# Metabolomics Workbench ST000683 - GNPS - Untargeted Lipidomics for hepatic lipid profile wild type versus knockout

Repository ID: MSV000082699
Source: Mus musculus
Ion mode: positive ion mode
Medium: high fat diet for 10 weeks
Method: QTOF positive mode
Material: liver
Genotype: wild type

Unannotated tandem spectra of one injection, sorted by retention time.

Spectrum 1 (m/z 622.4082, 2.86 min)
peak 104.1052 I=0.63
peak 124.9999 I=1.38
peak 184.0714 I=19.80
peak 327.1019 I=1.40
peak 481.3553 I=13.26
peak 481.3849 I=1.35
peak 562.2301 I=0.73
peak 562.3177 I=1.28
peak 564.4042 I=0.73
peak 620.3934 I=0.77
peak 622.4039 I=100.00

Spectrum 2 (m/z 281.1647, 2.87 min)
peak 121.0310 I=4.93
peak 122.0314 I=4.65
peak 123.0363 I=3.32
peak 149.0234 I=58.25
peak 150.0263 I=84.96
peak 151.0281 I=100.00
peak 206.0906 I=9.41
peak 207.0922 I=19.64
peak 281.1649 I=27.32

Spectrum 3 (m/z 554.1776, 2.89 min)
peak 207.0339 I=9.18
peak 223.0630 I=23.40
peak 266.9987 I=18.20
peak 281.0514 I=18.40
peak 297.0871 I=5.56
peak 341.0261 I=4.02
peak 355.0696 I=57.08
peak 371.1005 I=100.00
peak 420.1832 I=4.77
peak 519.1594 I=3.02
peak 537.1523 I=9.65
peak 554.1782 I=27.05

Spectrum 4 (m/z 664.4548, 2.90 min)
peak 184.0730 I=13.22
peak 241.1788 I=0.80
peak 523.4366 I=21.80
peak 524.3867 I=0.75
peak 549.4984 I=2.80
peak 552.3151 I=0.77
peak 604.2760 I=1.87
peak 647.2412 I=0.83
peak 664.4565 I=100.00

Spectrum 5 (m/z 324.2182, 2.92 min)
peak 59.0622 I=7.60
peak 81.0696 I=2.55
peak 84.0816 I=1.30
peak 85.0921 I=5.22
peak 113.0550 I=4.51
peak 139.0169 I=3.33
peak 149.0167 I=4.32
peak 149.0275 I=3.45
peak 152.1180 I=5.23
peak 153.0534 I=15.73
peak 181.0933 I=5.71
peak 223.1030 I=4.22
peak 223.1167 I=6.34
peak 223.1578 I=10.56
peak 237.1316 I=4.35
peak 242.2469 I=22.00
peak 247.2370 I=11.11
peak 263.9872 I=4.59
peak 264.0187 I=9.19
peak 279.1546 I=3.54
peak 279.1683 I=2.36
peak 282.1677 I=17.81
peak 289.1487 I=7.21
peak 289.1643 I=12.02
peak 307.2334 I=2.48
peak 307.2571 I=27.25
peak 324.2195 I=100.00

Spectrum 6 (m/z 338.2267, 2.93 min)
peak 59.0619 I=100.00
peak 60.0609 I=4.61
peak 60.0668 I=10.04
peak 60.0844 I=11.52
peak 149.0241 I=3.63
peak 254.1918 I=7.58
peak 255.1510 I=3.80
peak 279.1601 I=7.45
peak 280.0852 I=3.98
peak 280.1049 I=4.48

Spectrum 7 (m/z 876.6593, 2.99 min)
peak 576.5061 I=3.24
peak 577.5192 I=100.00
peak 579.5293 I=3.65
peak 603.5344 I=63.71
peak 859.6357 I=5.02
peak 859.7762 I=3.52
peak 876.6641 I=62.63

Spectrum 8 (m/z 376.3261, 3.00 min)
peak 84.0807 I=1.54
peak 85.0654 I=2.17
peak 88.1132 I=2.41
peak 95.0878 I=2.23
peak 97.0690 I=1.81
peak 109.0977 I=1.59
peak 209.1886 I=14.59
peak 251.1841 I=1.81
peak 256.9590 I=12.71
peak 267.2676 I=5.24
peak 293.1544 I=1.74
peak 293.2010 I=3.86
peak 293.2338 I=5.98
peak 294.3192 I=7.84
peak 298.3139 I=1.97
peak 310.3126 I=8.61
peak 312.3239 I=7.62
peak 316.0024 I=3.33
peak 316.2581 I=1.58
peak 335.2404 I=2.09
peak 340.3123 I=2.34
peak 341.2011 I=2.46
peak 341.2487 I=1.82
peak 341.3036 I=31.42
peak 358.3089 I=8.47
peak 359.2633 I=2.89
peak 359.3135 I=29.22
peak 376.3242 I=100.00

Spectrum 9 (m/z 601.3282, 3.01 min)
peak 59.0623 I=2.36
peak 71.0617 I=15.99
peak 89.0611 I=0.52
peak 90.0642 I=0.52
peak 133.0881 I=0.99
peak 143.1505 I=0.65
peak 177.1154 I=2.14
peak 287.2027 I=0.70
peak 301.1443 I=1.07
peak 301.1649 I=1.25
peak 415.2487 I=1.39
peak 416.9041 I=1.12
peak 426.3416 I=0.85
peak 481.1954 I=1.20
peak 533.2924 I=0.63
peak 541.0811 I=2.86
peak 541.2765 I=0.95
peak 543.3662 I=1.27
peak 583.3632 I=1.73
peak 583.4344 I=1.98
peak 584.4484 I=1.32
peak 584.4801 I=1.32
peak 592.9142 I=5.16
peak 601.3276 I=100.00

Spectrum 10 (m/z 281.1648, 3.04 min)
peak 121.0285 I=3.41
peak 122.0331 I=3.73
peak 123.0361 I=3.25
peak 149.0229 I=52.25
peak 150.0264 I=74.85
peak 151.0282 I=100.00
peak 205.0849 I=5.93
peak 206.0898 I=8.37
peak 207.0906 I=20.83
peak 264.1557 I=3.50
peak 281.1648 I=32.13

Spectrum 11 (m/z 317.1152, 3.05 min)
peak 88.1181 I=2.37
peak 102.0946 I=1.46
peak 136.9287 I=2.53
peak 197.0997 I=4.05
peak 236.2097 I=1.66
peak 256.9627 I=13.90
peak 257.1207 I=1.16
peak 257.1483 I=1.73
peak 276.0125 I=1.80
peak 282.2151 I=2.42
peak 298.8759 I=1.25
peak 300.2550 I=1.87
peak 300.2787 I=1.87
peak 317.1150 I=100.00

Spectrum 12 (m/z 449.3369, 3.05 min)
peak 59.0626 I=43.04
peak 205.0781 I=1.96
peak 238.9454 I=2.11
peak 243.0146 I=6.40
peak 295.0598 I=2.35
peak 366.2587 I=1.31
peak 386.9847 I=2.02
peak 389.2482 I=2.02
peak 393.2123 I=2.03
peak 431.4032 I=1.42
peak 432.3139 I=2.13
peak 449.3370 I=100.00

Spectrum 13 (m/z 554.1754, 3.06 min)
peak 207.0314 I=10.85
peak 223.0642 I=18.79
peak 266.9992 I=15.01
peak 281.0510 I=19.94
peak 297.0814 I=7.58
peak 315.0858 I=3.23
peak 355.0695 I=49.24
peak 371.1031 I=100.00
peak 419.1960 I=6.83
peak 420.1813 I=7.77
peak 429.0855 I=3.46
peak 537.1497 I=8.08
peak 537.3625 I=3.87
peak 552.5032 I=9.27
peak 554.1799 I=16.78

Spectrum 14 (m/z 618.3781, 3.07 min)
peak 88.0777 I=1.47
peak 88.1128 I=41.20
peak 119.0836 I=2.56
peak 313.2756 I=3.70
peak 455.3563 I=12.25
peak 477.3464 I=2.85
peak 498.1496 I=4.66
peak 499.1487 I=4.66
peak 500.1519 I=4.67
peak 531.2750 I=26.81
peak 545.1754 I=3.65
peak 557.1887 I=14.78
peak 558.1819 I=2.47
peak 558.3828 I=3.70
peak 559.1674 I=29.43
peak 559.1865 I=4.85
peak 601.3307 I=5.12
peak 601.3844 I=3.84
peak 618.3842 I=100.00

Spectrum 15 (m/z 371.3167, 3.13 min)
peak 59.0620 I=100.00
peak 71.0866 I=5.25
peak 88.1146 I=10.71
peak 111.0417 I=13.12
peak 129.0541 I=37.21
peak 140.1073 I=9.82
peak 142.0889 I=4.95
peak 147.0508 I=10.06
peak 168.1004 I=16.14
peak 197.0979 I=19.97
peak 241.1519 I=6.45
peak 266.1530 I=3.38
peak 267.0056 I=10.17
peak 297.1326 I=3.58
peak 311.1645 I=3.66
peak 312.2984 I=36.67
peak 329.2209 I=5.65
peak 330.2392 I=7.54
peak 336.3382 I=15.22
peak 354.2137 I=11.71
peak 354.3059 I=17.58
peak 354.3493 I=11.72
peak 355.0762 I=15.64
peak 371.3120 I=79.39

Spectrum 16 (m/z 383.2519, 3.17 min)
peak 301.1387 I=8.47
peak 323.2256 I=100.00
peak 383.2511 I=63.43

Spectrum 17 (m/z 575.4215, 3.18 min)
peak 59.0629 I=9.35
peak 149.0226 I=94.81
peak 150.0263 I=33.78
peak 161.1306 I=4.75
peak 205.0854 I=47.72
peak 206.0890 I=33.12
peak 237.1571 I=3.84
peak 279.1587 I=81.85
peak 279.1795 I=13.69
peak 280.1610 I=100.00
peak 296.1936 I=6.44
peak 297.1891 I=4.30
peak 310.2769 I=4.39
peak 387.3045 I=11.04
peak 499.3639 I=7.67
peak 517.3779 I=3.45

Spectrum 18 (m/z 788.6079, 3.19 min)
peak 184.0729 I=31.61
peak 309.2093 I=39.30
peak 310.2154 I=27.35
peak 383.2500 I=14.34
peak 401.2581 I=6.22
peak 402.2551 I=11.84
peak 443.2698 I=86.18
peak 444.2693 I=100.00
peak 603.5256 I=9.23
peak 611.4497 I=6.63
peak 614.1820 I=5.32
peak 629.4812 I=6.73
peak 636.4873 I=45.73
peak 654.4827 I=8.23
peak 654.5029 I=20.39
peak 668.5272 I=21.30
peak 727.5211 I=5.79
peak 728.4156 I=7.24
peak 728.4822 I=7.24
peak 728.5385 I=78.65
peak 729.4559 I=8.70
peak 730.5370 I=10.15
peak 745.4539 I=4.40
peak 770.4957 I=15.96
peak 770.5192 I=31.59
peak 771.5432 I=4.47
peak 771.5844 I=5.96
peak 786.0455 I=4.51

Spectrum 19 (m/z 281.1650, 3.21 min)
peak 121.0297 I=4.22
peak 122.0319 I=4.13
peak 123.0329 I=3.30
peak 149.0229 I=62.16
peak 150.0259 I=85.40
peak 151.0279 I=100.00
peak 206.0899 I=10.05
peak 207.0919 I=24.61
peak 281.1670 I=34.28

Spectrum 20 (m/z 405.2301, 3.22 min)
peak 322.2255 I=6.37
peak 323.2259 I=100.00
peak 327.2850 I=3.08
peak 345.2141 I=7.39
peak 345.2378 I=4.22
peak 364.2511 I=12.12
peak 405.2315 I=81.45

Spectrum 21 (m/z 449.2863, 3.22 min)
peak 59.0630 I=73.28
peak 104.9911 I=7.68
peak 243.0177 I=8.14
peak 307.2552 I=8.98
peak 315.2348 I=5.94
peak 367.2796 I=100.00
peak 389.2617 I=46.43
peak 393.0727 I=6.17
peak 405.2430 I=3.81
peak 408.2775 I=4.10
peak 417.1661 I=5.53
peak 449.2840 I=56.08

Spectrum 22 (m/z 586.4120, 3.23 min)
peak 119.0850 I=8.97
peak 133.1028 I=3.67
peak 135.0777 I=3.50
peak 189.1674 I=4.99
peak 289.2532 I=10.80
peak 302.3062 I=29.44
peak 313.2695 I=6.51
peak 411.3153 I=3.39
peak 435.3092 I=4.18
peak 439.3444 I=6.30
peak 466.2260 I=3.25
peak 466.2512 I=7.94
peak 485.2151 I=6.99
peak 533.3775 I=8.49
peak 551.4734 I=4.71
peak 569.3802 I=100.00
peak 586.4078 I=86.18

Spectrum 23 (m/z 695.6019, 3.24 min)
peak 350.3075 I=6.81
peak 351.3060 I=100.00
peak 580.5374 I=20.50
peak 635.1850 I=3.39
peak 637.3326 I=5.26
peak 695.6029 I=43.51

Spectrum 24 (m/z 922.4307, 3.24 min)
peak 521.1426 I=2.63
peak 577.5197 I=2.70
peak 594.1694 I=6.42
peak 638.1572 I=62.89
peak 656.1724 I=3.28
peak 922.4294 I=100.00

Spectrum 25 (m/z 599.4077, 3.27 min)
peak 219.1723 I=48.71
peak 220.1762 I=59.23
peak 221.1808 I=22.14
peak 582.3724 I=4.39
peak 582.3981 I=2.93
peak 599.4040 I=100.00

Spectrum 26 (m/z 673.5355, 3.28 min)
peak 329.2433 I=100.00
peak 367.2813 I=18.55
peak 382.2414 I=3.04
peak 389.2696 I=6.51
peak 395.1889 I=3.09
peak 395.2384 I=3.48
peak 399.2310 I=5.44
peak 532.4228 I=7.17
peak 575.5142 I=3.73
peak 613.4788 I=11.55
peak 613.4902 I=11.48
peak 613.5032 I=13.06
peak 614.1619 I=4.81
peak 616.1659 I=3.79
peak 631.5033 I=5.37
peak 638.4195 I=3.93
peak 656.4328 I=3.98
peak 656.4907 I=7.46
peak 673.5260 I=92.92

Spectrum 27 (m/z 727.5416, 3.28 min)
peak 301.1440 I=3.51
peak 309.2084 I=13.13
peak 323.2289 I=25.56
peak 383.2457 I=10.79
peak 443.2668 I=20.53
peak 553.4229 I=3.97
peak 607.4784 I=9.15
peak 607.5065 I=24.32
peak 667.5173 I=100.00
peak 668.3911 I=4.65

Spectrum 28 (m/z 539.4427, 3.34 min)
peak 59.0633 I=23.71
peak 119.0843 I=1.51
peak 175.1243 I=1.10
peak 185.0625 I=1.50
peak 261.1076 I=6.02
peak 388.2571 I=1.63
peak 479.2853 I=8.46
peak 481.1916 I=0.91
peak 481.2088 I=2.42
peak 481.2586 I=7.87
peak 504.3853 I=1.86
peak 521.4009 I=1.26
peak 539.4429 I=100.00

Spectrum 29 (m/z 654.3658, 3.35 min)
peak 353.1878 I=4.08
peak 581.2722 I=12.83
peak 637.3301 I=100.00

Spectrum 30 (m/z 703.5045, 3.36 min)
peak 89.0597 I=1.46
peak 133.0856 I=2.81
peak 177.1119 I=2.35
peak 184.0730 I=3.18
peak 221.1377 I=1.72
peak 301.1383 I=1.45
peak 309.1898 I=1.34
peak 397.2448 I=0.96
peak 413.2625 I=1.24
peak 425.2092 I=1.26
peak 425.3165 I=1.36
peak 425.3295 I=1.80
peak 568.8513 I=0.85
peak 616.1687 I=1.32
peak 616.1879 I=1.57
peak 641.1793 I=0.77
peak 641.2571 I=1.54
peak 643.3102 I=4.95
peak 643.3649 I=1.61
peak 643.4308 I=0.96
peak 643.5653 I=1.61
peak 661.3021 I=0.98
peak 662.3056 I=2.61
peak 686.1134 I=0.80
peak 686.4979 I=0.80
peak 694.9999 I=4.95
peak 695.4858 I=1.67
peak 703.5052 I=100.00
